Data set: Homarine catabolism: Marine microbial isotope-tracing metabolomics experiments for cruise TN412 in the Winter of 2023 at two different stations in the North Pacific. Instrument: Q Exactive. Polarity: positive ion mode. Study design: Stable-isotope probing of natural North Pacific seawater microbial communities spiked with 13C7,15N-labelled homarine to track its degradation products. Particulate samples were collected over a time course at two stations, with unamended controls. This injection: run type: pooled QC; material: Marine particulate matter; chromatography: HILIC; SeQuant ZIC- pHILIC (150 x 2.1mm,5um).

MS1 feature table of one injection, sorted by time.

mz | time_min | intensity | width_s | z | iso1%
146.064 | 10.59 | 1.1e5 | 8 | - | -
130.063 | 10.59 | 5.4e4 | 10 | - | -
183.161 | 10.59 | 2.4e4 | 12 | - | -
237.146 | 10.61 | 8.1e4 | 10 | - | -
77.039 | 10.61 | 4.6e4 | 41 | - | -
131.070 | 10.61 | 3.0e4 | 10 | - | -
157.097 | 10.61 | 2.5e4 | 8 | - | -
133.061 | 10.61 | 2.4e4 | 9 | - | -
173.092 | 10.62 | 3.0e4 | 7 | - | -
157.026 | 10.64 | 1.4e5 | 9 | - | -
136.051 | 10.64 | 9.4e4 | 4 | - | -
158.118 | 10.65 | 3.2e4 | 15 | - | -
112.076 | 10.65 | 2.7e4 | 21 | - | -
126.092 | 10.65 | 2.6e4 | 29 | - | -
113.035 | 10.65 | 2.4e4 | 9 | - | -
149.060 | 10.67 | 2.5e4 | 19 | - | -
711.571 | 10.68 | 2.4e4 | 7 | - | -
189.076 | 10.70 | 1.1e5 | 8 | - | -
181.123 | 10.73 | 2.3e4 | 21 | - | -
164.137 | 10.75 | 2.6e4 | 21 | - | -
153.091 | 10.75 | 2.4e4 | 8 | - | -
250.129 | 10.75 | 2.4e4 | 7 | - | -
155.107 | 10.75 | 2.2e4 | 15 | - | -
223.064 | 10.76 | 1.1e5 | 9 | - | -
114.128 | 10.76 | 4.7e4 | 44 | - | -
165.058 | 10.76 | 3.6e4 | 13 | - | -
175.108 | 10.76 | 3.0e4 | 13 | - | -
251.059 | 10.78 | 5.0e4 | 6 | - | -
151.043 | 10.78 | 4.0e4 | 14 | - | -
89.060 | 10.78 | 2.6e4 | 42 | - | -
150.027 | 10.78 | 2.5e4 | 12 | - | -
118.123 | 10.78 | 2.3e4 | 13 | - | -
195.077 | 10.79 | 6.4e4 | 11 | - | -
203.097 | 10.81 | 9.8e4 | 10 | - | -
394.049 | 10.81 | 3.4e4 | 6 | - | -
272.134 | 10.83 | 1.4e5 | 11 | - | -
166.053 | 10.83 | 1.2e5 | 10 | - | -
255.108 | 10.83 | 7.4e4 | 10 | - | -
202.094 | 10.83 | 2.9e4 | 11 | - | -
189.123 | 10.83 | 2.8e4 | 10 | - | -
149.063 | 10.86 | 1.0e5 | 9 | - | -
95.025 | 10.86 | 8.0e4 | 28 | - | -
87.045 | 10.86 | 3.7e4 | 10 | - | -
206.140 | 10.86 | 2.3e4 | 18 | - | -
165.076 | 10.87 | 2.4e4 | 6 | - | -
159.077 | 10.89 | 1.5e5 | 10 | - | -
183.087 | 10.89 | 6.4e4 | 15 | - | -
265.177 | 10.89 | 4.4e4 | 18 | - | -
165.114 | 10.89 | 3.1e4 | 37 | - | -
579.560 | 10.89 | 3.1e4 | 7 | - | -
158.981 | 10.89 | 2.8e4 | 29 | - | -
821.069 | 10.89 | 2.7e4 | 11 | - | -
131.118 | 10.89 | 2.4e4 | 6 | - | -
97.065 | 10.89 | 2.3e4 | 25 | - | -
176.092 | 10.90 | 8.2e4 | 10 | - | -
266.160 | 10.90 | 4.4e4 | 13 | - | -
85.029 | 10.90 | 2.4e4 | 10 | - | -
142.061 | 10.92 | 3.2e4 | 18 | - | -
82.066 | 10.92 | 3.1e4 | 21 | - | -
819.075 | 10.92 | 2.7e4 | 8 | - | -
149.117 | 10.92 | 2.2e4 | 10 | - | -
367.548 | 10.94 | 3.9e4 | 10 | - | -
210.076 | 10.95 | 4.3e4 | 7 | - | -
343.006 | 10.95 | 2.3e4 | 22 | - | -
190.144 | 10.97 | 2.9e4 | 9 | - | -
158.118 | 10.98 | 3.4e4 | 11 | - | -
354.994 | 10.98 | 2.4e4 | 15 | - | -
90.056 | 11.02 | 1.7e5 | 10 | - | -
156.033 | 11.03 | 9.7e4 | 12 | - | -
177.132 | 11.03 | 5.5e4 | 10 | - | -
204.123 | 11.03 | 3.5e4 | 11 | - | -
261.145 | 11.03 | 2.6e4 | 9 | - | -
289.139 | 11.05 | 5.2e4 | 12 | - | -
105.045 | 11.05 | 3.1e4 | 24 | - | -
740.567 | 11.06 | 3.7e4 | 14 | - | -
168.961 | 11.06 | 2.5e4 | 20 | - | -
248.061 | 11.08 | 3.6e4 | 9 | - | -
192.123 | 11.11 | 1.2e5 | 13 | - | -
134.081 | 11.11 | 5.5e4 | 10 | - | -
548.067 | 11.11 | 4.9e4 | 18 | - | -
259.129 | 11.11 | 3.3e4 | 10 | - | -
122.097 | 11.11 | 2.5e4 | 5 | - | -
98.985 | 11.13 | 1.1e5 | 10 | - | -
67.042 | 11.13 | 2.9e4 | 13 | - | -
289.041 | 11.14 | 1.2e5 | 26 | - | -
189.123 | 11.14 | 3.0e4 | 7 | - | -
168.077 | 11.14 | 2.5e4 | 7 | - | -
392.052 | 11.16 | 9.4e4 | 19 | - | -
162.076 | 11.16 | 9.1e4 | 13 | - | -
310.550 | 11.16 | 7.8e4 | 22 | - | -
452.045 | 11.16 | 7.5e4 | 20 | - | -
313.546 | 11.16 | 6.9e4 | 22 | - | -
527.556 | 11.16 | 5.1e4 | 21 | - | -
710.571 | 11.16 | 4.4e4 | 26 | - | -
550.562 | 11.16 | 3.7e4 | 24 | - | -
314.544 | 11.16 | 3.0e4 | 19 | - | -
151.083 | 11.17 | 1.0e5 | 10 | - | -
500.055 | 11.17 | 7.7e4 | 14 | - | -
204.053 | 11.17 | 6.7e4 | 13 | - | -
819.073 | 11.17 | 3.9e4 | 21 | - | -
